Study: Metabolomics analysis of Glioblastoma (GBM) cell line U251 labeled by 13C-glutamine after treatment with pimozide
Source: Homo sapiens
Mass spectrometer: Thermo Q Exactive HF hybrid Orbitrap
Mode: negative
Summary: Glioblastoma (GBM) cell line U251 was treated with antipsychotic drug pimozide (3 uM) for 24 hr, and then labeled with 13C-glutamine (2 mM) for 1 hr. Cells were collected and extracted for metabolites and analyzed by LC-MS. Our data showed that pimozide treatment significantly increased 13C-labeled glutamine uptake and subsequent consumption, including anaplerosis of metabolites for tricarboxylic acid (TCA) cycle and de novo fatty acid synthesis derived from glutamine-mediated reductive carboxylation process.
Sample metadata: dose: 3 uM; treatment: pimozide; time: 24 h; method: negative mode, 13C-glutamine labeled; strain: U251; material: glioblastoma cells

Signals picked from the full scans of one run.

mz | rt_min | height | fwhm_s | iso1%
92.034 | 6.81 | 3.5e5 | 3 | -
165.019 | 6.81 | 3.1e5 | 6 | -
94.981 | 6.81 | 2.1e5 | 8 | -
265.018 | 6.81 | 3.6e5 | 3 | -
155.002 | 6.82 | 6.4e5 | 9 | -
369.099 | 6.82 | 2.0e5 | 2 | -
147.012 | 6.82 | 1.5e6 | 11 | 2
210.931 | 6.82 | 1.4e6 | 1 | -
286.912 | 6.82 | 7.3e5 | 1 | 14
209.934 | 6.82 | 3.2e5 | 1 | -
155.874 | 6.82 | 2.5e5 | 2 | -
212.927 | 6.82 | 1.9e5 | 1 | -
157.872 | 6.82 | 1.8e5 | 2 | -
275.053 | 6.82 | 5.3e5 | 1 | -
142.982 | 6.82 | 3.1e5 | 7 | -
167.018 | 6.82 | 2.3e5 | 3 | -
130.051 | 6.82 | 2.1e5 | 3 | -
174.955 | 6.82 | 2.0e5 | 4 | -
118.931 | 6.83 | 8.1e5 | 10 | -
172.958 | 6.83 | 8.3e5 | 4 | -
120.928 | 6.83 | 3.2e5 | 9 | -
218.962 | 6.83 | 2.9e5 | 8 | -
134.047 | 6.83 | 2.9e5 | 2 | -
205.015 | 6.83 | 2.2e5 | 4 | -
201.002 | 6.83 | 2.0e5 | 4 | -
226.997 | 6.84 | 3.2e5 | 1 | -
238.931 | 6.84 | 9.3e5 | 4 | -
116.972 | 6.84 | 6.5e5 | 5 | -
252.947 | 6.84 | 4.8e5 | 5 | -
322.893 | 6.84 | 4.8e5 | 1 | -
170.944 | 6.84 | 3.8e5 | 3 | -
222.983 | 6.84 | 3.7e5 | 1 | -
404.896 | 6.84 | 3.1e5 | 1 | -
188.021 | 6.84 | 2.7e5 | 1 | -
240.928 | 6.84 | 2.6e5 | 3 | -
268.921 | 6.84 | 2.3e5 | 2 | -
130.062 | 6.84 | 1.4e6 | 1 | 4
88.040 | 6.84 | 1.1e6 | 1 | -
254.905 | 6.84 | 4.0e5 | 2 | -
390.880 | 6.84 | 2.2e5 | 2 | -
374.907 | 6.84 | 2.1e5 | 1 | -
472.883 | 6.84 | 2.0e5 | 2 | -
263.097 | 6.84 | 1.0e6 | 1 | 13
336.908 | 6.84 | 3.9e5 | 2 | -
307.123 | 6.84 | 3.4e5 | 1 | -
282.010 | 6.84 | 1.9e5 | 1 | -
214.023 | 6.85 | 4.6e5 | 1 | -
349.998 | 6.85 | 3.9e5 | 1 | -
323.118 | 6.85 | 3.7e5 | 1 | -
417.986 | 6.85 | 2.2e5 | 1 | -
338.867 | 6.85 | 2.2e5 | 2 | -
420.870 | 6.85 | 2.2e5 | 1 | -
432.001 | 6.85 | 2.1e5 | 1 | -
324.890 | 6.85 | 2.0e5 | 1 | -
294.924 | 6.85 | 1.6e6 | 1 | -
514.859 | 6.85 | 8.7e5 | 1 | -
446.872 | 6.85 | 7.8e5 | 1 | -
528.875 | 6.85 | 7.2e5 | 1 | -
432.857 | 6.85 | 6.4e5 | 1 | -
364.869 | 6.85 | 5.9e5 | 1 | -
582.846 | 6.85 | 5.7e5 | 1 | -
378.885 | 6.85 | 5.7e5 | 1 | -
308.939 | 6.85 | 5.0e5 | 1 | -
500.844 | 6.85 | 4.6e5 | 1 | -
664.846 | 6.85 | 4.1e5 | 1 | -
460.890 | 6.85 | 3.8e5 | 1 | -
156.991 | 6.85 | 3.7e5 | 1 | -
282.906 | 6.85 | 3.4e5 | 1 | -
650.831 | 6.85 | 3.2e5 | 1 | -
296.882 | 6.85 | 3.1e5 | 1 | -
296.922 | 6.85 | 3.1e5 | 1 | -
212.921 | 6.85 | 3.0e5 | 1 | -
224.978 | 6.85 | 2.9e5 | 1 | -
568.830 | 6.85 | 2.7e5 | 1 | -
390.942 | 6.85 | 2.7e5 | 1 | -
542.891 | 6.85 | 2.5e5 | 1 | -
392.902 | 6.85 | 2.3e5 | 0 | -
516.858 | 6.85 | 2.3e5 | 1 | -
310.898 | 6.85 | 2.2e5 | 1 | -
448.870 | 6.85 | 2.2e5 | 1 | -
678.865 | 6.85 | 2.2e5 | 1 | -
530.833 | 6.85 | 2.1e5 | 1 | -
732.837 | 6.85 | 1.9e5 | 1 | -
198.945 | 6.85 | 1.9e5 | 1 | -
444.914 | 6.85 | 1.8e6 | 1 | 10
210.962 | 6.85 | 1.6e6 | 1 | -
566.873 | 6.85 | 1.5e6 | 1 | 12
376.927 | 6.85 | 1.5e6 | 1 | -
484.870 | 6.85 | 1.2e6 | 1 | -
526.917 | 6.85 | 8.0e5 | 1 | -
594.904 | 6.85 | 7.8e5 | 1 | -
552.856 | 6.85 | 6.7e5 | 1 | -
596.861 | 6.85 | 5.7e5 | 1 | -
458.930 | 6.85 | 5.5e5 | 1 | -
306.981 | 6.85 | 3.3e5 | 1 | -
610.877 | 6.85 | 2.8e5 | 1 | -
456.971 | 6.85 | 2.6e5 | 1 | -
676.909 | 6.85 | 2.6e5 | 1 | -
608.920 | 6.85 | 2.5e5 | 1 | -
540.932 | 6.85 | 2.5e5 | 1 | -
620.844 | 6.85 | 2.2e5 | 1 | -
154.062 | 6.85 | 2.1e5 | 1 | -
118.970 | 6.85 | 2.1e5 | 3 | -
486.867 | 6.85 | 2.0e5 | 1 | -
580.889 | 6.85 | 1.3e6 | 1 | 15
374.968 | 6.85 | 9.7e5 | 1 | -
648.874 | 6.85 | 8.8e5 | 1 | -
662.892 | 6.85 | 7.0e5 | 1 | -
634.859 | 6.85 | 6.6e5 | 1 | -
716.862 | 6.85 | 3.6e5 | 1 | -
702.846 | 6.85 | 3.3e5 | 1 | -
730.880 | 6.85 | 3.1e5 | 1 | -
784.854 | 6.85 | 2.4e5 | 1 | -
744.896 | 6.85 | 2.0e5 | 1 | -
578.931 | 6.86 | 1.6e6 | 1 | -
632.903 | 6.86 | 1.5e6 | 2 | 12
442.955 | 6.86 | 1.3e6 | 1 | 15
618.887 | 6.86 | 1.2e6 | 1 | 9
646.919 | 6.86 | 1.1e6 | 1 | 10
536.883 | 6.86 | 9.7e5 | 2 | -
306.919 | 6.86 | 6.4e5 | 6 | -
592.946 | 6.86 | 6.3e5 | 1 | -
686.876 | 6.86 | 5.1e5 | 1 | -
524.958 | 6.86 | 5.1e5 | 1 | -
660.934 | 6.86 | 5.0e5 | 1 | -
728.922 | 6.86 | 2.8e5 | 1 | -
700.890 | 6.86 | 7.4e5 | 1 | -
714.905 | 6.86 | 6.1e5 | 1 | -
604.871 | 6.86 | 4.1e5 | 1 | -
782.894 | 6.86 | 3.0e5 | 1 | -
768.880 | 6.86 | 2.8e5 | 1 | -
456.909 | 6.86 | 2.7e5 | 2 | -
402.937 | 6.86 | 2.3e5 | 2 | -
320.934 | 6.87 | 6.9e5 | 7 | -
212.065 | 6.87 | 4.7e5 | 3 | -
388.922 | 6.87 | 3.9e5 | 4 | -
374.906 | 6.87 | 2.7e5 | 3 | -
484.014 | 6.87 | 2.7e5 | 2 | -
334.950 | 6.87 | 2.5e5 | 2 | -
322.931 | 6.87 | 2.1e5 | 1 | -
470.926 | 6.87 | 2.0e5 | 2 | -
266.037 | 6.88 | 1.0e6 | 3 | -
334.024 | 6.88 | 8.0e5 | 3 | -
348.040 | 6.88 | 4.5e5 | 3 | -
402.012 | 6.88 | 4.2e5 | 3 | -
280.052 | 6.88 | 3.8e5 | 2 | -
416.027 | 6.88 | 3.8e5 | 3 | -
308.916 | 6.88 | 2.2e5 | 3 | -
469.998 | 6.88 | 2.3e5 | 3 | -
442.894 | 6.88 | 2.0e5 | 1 | -
129.976 | 6.88 | 1.9e5 | 4 | -
60.016 | 6.89 | 1.8e5 | 4 | -
259.982 | 6.91 | 1.0e6 | 3 | -
232.026 | 6.91 | 3.8e5 | 3 | -
164.039 | 6.91 | 2.7e5 | 3 | -
206.010 | 6.91 | 5.5e5 | 3 | -
273.997 | 6.91 | 5.0e5 | 3 | -
395.957 | 6.91 | 6.0e5 | 3 | -
477.959 | 6.91 | 3.9e5 | 3 | -
423.988 | 6.91 | 2.6e5 | 2 | -
327.969 | 6.91 | 1.2e6 | 3 | -
341.985 | 6.91 | 8.2e5 | 3 | -
409.972 | 6.91 | 7.0e5 | 3 | -
156.028 | 6.91 | 6.0e5 | 4 | -
126.003 | 6.91 | 4.8e5 | 3 | -
463.944 | 6.91 | 3.6e5 | 2 | -
545.946 | 6.91 | 2.7e5 | 3 | -
491.975 | 6.92 | 2.2e5 | 3 | -
125.011 | 6.92 | 2.2e5 | 2 | -
113.981 | 6.92 | 8.4e5 | 23 | -
152.992 | 6.92 | 2.8e5 | 1 | -
176.010 | 6.92 | 2.6e5 | 1 | -
559.963 | 6.92 | 2.4e5 | 2 | -
457.988 | 6.93 | 7.0e5 | 3 | -
259.091 | 6.93 | 7.0e5 | 2 | -
418.031 | 6.93 | 6.7e5 | 3 | -
675.965 | 6.93 | 2.4e5 | 1 | -
593.960 | 6.93 | 2.3e5 | 1 | -
404.016 | 6.93 | 1.8e6 | 3 | -
390.000 | 6.93 | 1.6e6 | 3 | 7
472.003 | 6.93 | 1.2e6 | 3 | -
539.990 | 6.93 | 6.7e5 | 3 | -
554.007 | 6.93 | 6.6e5 | 3 | -
607.977 | 6.93 | 4.3e5 | 3 | -
282.057 | 6.93 | 3.2e5 | 2 | -
636.009 | 6.93 | 2.7e5 | 2 | -
327.078 | 6.93 | 2.6e5 | 1 | -
350.044 | 6.93 | 4.1e5 | 3 | -
201.057 | 6.94 | 2.1e5 | 3 | -
486.018 | 6.94 | 6.4e5 | 4 | -
323.016 | 6.94 | 2.8e5 | 2 | -
689.982 | 6.94 | 2.6e5 | 2 | -
621.994 | 6.94 | 4.7e5 | 3 | -
525.974 | 6.94 | 3.5e5 | 3 | -
470.926 | 6.94 | 2.0e5 | 1 | -
703.998 | 6.94 | 2.0e5 | 2 | -
74.025 | 6.94 | 4.1e5 | 3 | -
438.075 | 6.95 | 2.9e5 | 1 | -
370.088 | 6.95 | 4.3e5 | 2 | -
732.925 | 6.95 | 2.4e5 | 3 | -
